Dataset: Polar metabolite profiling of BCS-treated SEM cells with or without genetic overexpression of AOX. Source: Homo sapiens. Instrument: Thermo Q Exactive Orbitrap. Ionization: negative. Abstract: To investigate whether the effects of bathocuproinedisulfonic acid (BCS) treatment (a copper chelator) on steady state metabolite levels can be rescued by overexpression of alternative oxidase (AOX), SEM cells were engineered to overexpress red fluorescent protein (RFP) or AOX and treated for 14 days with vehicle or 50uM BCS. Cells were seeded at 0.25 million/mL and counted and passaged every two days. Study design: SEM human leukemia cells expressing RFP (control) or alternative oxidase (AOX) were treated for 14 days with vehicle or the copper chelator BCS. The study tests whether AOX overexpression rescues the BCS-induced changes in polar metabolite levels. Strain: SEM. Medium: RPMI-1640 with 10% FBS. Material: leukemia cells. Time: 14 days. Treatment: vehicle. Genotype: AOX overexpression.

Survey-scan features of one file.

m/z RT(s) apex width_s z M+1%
416.947 507 2.1e5 3 - -
122.991 507 2.0e5 33 - -
178.992 507 1.7e5 23 - -
406.044 507 1.5e5 20 - -
166.015 507 1.2e5 35 - -
110.991 507 1.2e5 30 - -
148.994 507 1.2e5 17 - -
199.991 507 1.2e5 44 - -
114.020 507 1.1e5 32 - -
193.008 507 9.3e4 32 - -
153.092 507 7.3e4 8 - -
113.036 507 6.6e4 29 - -
201.077 507 6.5e4 29 - -
170.028 507 6.4e4 14 - -
118.023 507 6.2e4 14 - -
168.984 507 6.0e4 15 - -
130.087 507 5.7e4 15 - -
138.002 507 4.9e4 20 - -
264.160 508 1.6e5 36 - -
144.111 508 1.1e5 27 - -
173.118 508 7.3e4 26 - -
93.019 508 7.2e4 24 - -
664.120 509 6.5e4 11 1 37
110.025 510 1.7e5 32 - -
114.056 510 8.6e4 27 - -
221.082 510 7.5e4 13 - -
578.949 510 7.4e4 11 - -
134.046 510 7.3e4 12 - -
390.981 510 6.9e4 15 - -
125.061 510 6.2e4 12 - -
81.046 510 5.6e4 15 - -
139.985 511 8.4e5 12 - -
185.118 511 1.3e5 32 - -
213.186 511 1.2e5 30 - -
137.024 511 1.1e5 32 - -
127.076 511 9.9e4 30 - -
146.025 511 9.5e4 32 - -
197.977 511 9.0e4 8 - -
290.088 511 8.1e4 9 - -
111.020 511 7.2e4 21 - -
133.087 511 6.6e4 29 - -
295.885 512 1.1e5 14 - -
231.051 512 6.7e4 9 - -
372.971 512 6.7e4 15 - -
80.965 513 5.8e5 27 - -
158.127 513 1.3e5 30 - -
173.082 513 1.1e5 35 - -
92.022 513 1.1e5 30 - -
423.039 513 1.0e5 23 - -
99.045 513 8.5e4 29 - -
220.147 513 7.7e4 5 - -
141.980 513 7.1e4 14 - -
398.058 513 5.8e4 24 - -
145.087 513 5.8e4 27 - -
213.077 513 5.3e4 11 - -
97.029 513 5.1e4 11 - -
387.018 513 5.1e4 15 - -
419.988 513 5.0e4 14 - -
353.036 514 5.9e4 13 - -
166.054 514 3.1e5 30 - -
249.150 514 1.4e5 33 - -
98.025 514 1.2e5 33 - -
172.958 514 9.6e4 23 - -
546.958 514 7.0e4 12 - -
172.142 514 6.5e4 21 - -
100.985 514 6.3e4 21 - -
122.033 514 6.2e4 29 - -
297.883 514 6.1e4 14 - -
164.035 514 5.2e4 8 - -
426.070 515 6.9e4 9 - -
143.108 516 1.0e6 20 - -
112.988 516 9.1e5 9 - -
87.045 516 3.5e5 38 - -
115.040 516 3.4e5 35 - -
157.087 516 2.5e5 33 - -
159.066 516 1.5e5 33 - -
116.035 516 1.3e5 42 - -
200.020 516 8.1e4 24 - -
327.057 516 7.8e4 15 - -
343.029 516 7.3e4 17 - -
198.060 516 5.3e4 26 - -
307.213 516 5.1e4 35 - -
241.145 517 7.0e4 33 - -
129.092 517 3.6e5 33 - -
148.033 517 2.9e5 29 - -
227.202 517 2.4e5 33 - -
151.004 517 1.4e5 11 - -
323.062 517 1.4e5 19 - -
187.098 517 1.4e5 30 - -
197.978 517 1.0e5 15 - -
108.004 517 9.6e4 32 - -
123.902 517 7.7e4 21 - -
127.040 517 7.1e4 26 - -
135.971 517 6.2e4 32 - -
84.009 517 6.1e4 33 - -
227.129 517 5.4e4 16 - -
191.011 517 5.1e4 8 - -
279.233 517 5.0e4 27 - -
123.061 519 4.6e5 12 - -
308.099 519 2.8e5 13 1 13
239.060 519 2.0e5 33 - -
143.035 519 1.3e5 35 - -
125.024 519 1.2e5 15 - -
198.986 519 1.0e5 29 - -
215.056 519 9.9e4 15 - -
361.039 519 7.8e4 14 - -
155.035 519 7.0e4 21 - -
166.999 519 6.7e4 8 - -
152.981 519 6.4e4 26 - -
90.971 519 5.9e4 14 - -
109.041 519 5.2e4 13 - -
563.949 520 1.5e5 15 - -
118.051 520 9.9e5 11 - -
151.040 520 2.7e5 33 - -
106.996 520 2.0e5 33 - -
269.014 520 1.5e5 11 - -
211.001 520 1.2e5 14 - -
387.078 520 1.2e5 11 - -
233.067 520 9.0e4 4 - -
561.970 520 8.5e4 11 - -
93.001 520 7.1e4 29 - -
394.067 520 5.2e4 14 - -
141.056 520 5.0e4 17 - -
199.170 522 5.0e5 35 - -
185.082 522 1.7e5 36 - -
165.047 522 1.4e5 8 - -
169.087 522 1.2e5 30 - -
197.996 522 1.1e5 24 - -
118.041 522 9.9e4 35 - -
187.022 522 9.0e4 8 - -
379.050 522 9.0e4 9 - -
155.108 522 7.3e4 29 - -
74.025 522 6.6e4 23 - -
111.045 522 5.7e4 23 - -
336.062 522 5.1e4 10 - -
317.049 523 1.0e5 10 - -
353.071 523 7.1e4 12 - -
338.078 523 1.1e6 8 - -
383.064 523 8.1e5 12 1 15
357.068 523 7.8e5 12 - -
369.085 523 7.3e5 9 1 12
76.970 523 3.0e5 35 - -
337.058 523 2.6e5 10 - -
136.040 523 2.3e5 32 - -
368.089 523 2.2e5 8 - -
382.066 523 2.1e5 19 - -
309.063 523 1.7e5 10 - -
96.977 523 1.3e5 27 - -
512.991 523 1.2e5 7 - -
311.062 523 9.5e4 10 - -
413.076 523 9.4e4 12 - -
381.084 523 8.9e4 12 - -
249.170 523 8.2e4 29 - -
269.248 523 7.0e4 36 - -
346.992 523 7.0e4 14 - -
234.158 523 5.2e4 19 - -
306.985 525 6.7e5 3 1 14
364.991 525 3.4e5 3 1 15
380.065 525 1.7e5 13 - -
260.992 525 7.5e4 3 - -
446.003 525 6.2e4 9 - -
112.988 525 1.0e6 7 - -
257.981 525 6.2e5 3 - -
448.019 525 4.0e5 9 1 20
138.015 525 3.9e5 10 - -
154.062 525 3.8e5 13 - -
129.056 525 2.6e5 35 - -
353.054 525 2.6e5 12 - -
137.007 525 1.5e5 10 - -
259.985 525 1.3e5 3 - -
277.974 525 1.2e5 10 - -
261.149 525 1.0e5 30 - -
426.937 525 1.0e5 4 - -
177.092 525 9.4e4 33 - -
200.986 525 8.1e4 23 - -
117.056 525 6.1e4 30 - -
116.080 525 5.9e4 23 - -
610.056 525 5.8e4 9 - -
464.991 525 5.6e4 18 - -
430.009 526 4.4e5 9 1 17
163.073 526 7.6e5 12 - -
212.002 526 7.1e5 12 - -
364.056 526 5.2e5 12 - -
88.040 526 4.9e5 6 - -
203.020 526 2.2e5 12 - -
93.034 526 2.0e5 32 - -
74.991 526 1.6e5 30 - -
364.069 526 1.6e5 12 - -
121.012 526 1.3e5 10 - -
135.032 526 1.1e5 10 - -
183.103 526 1.1e5 32 - -
358.071 526 1.1e5 12 - -
375.078 526 1.0e5 10 - -
165.002 526 9.4e4 9 - -
200.174 526 9.1e4 27 - -
402.014 526 8.9e4 10 - -
144.030 526 8.4e4 33 - -
413.057 526 8.2e4 17 - -
294.179 526 8.2e4 25 - -
269.212 526 7.1e4 29 - -
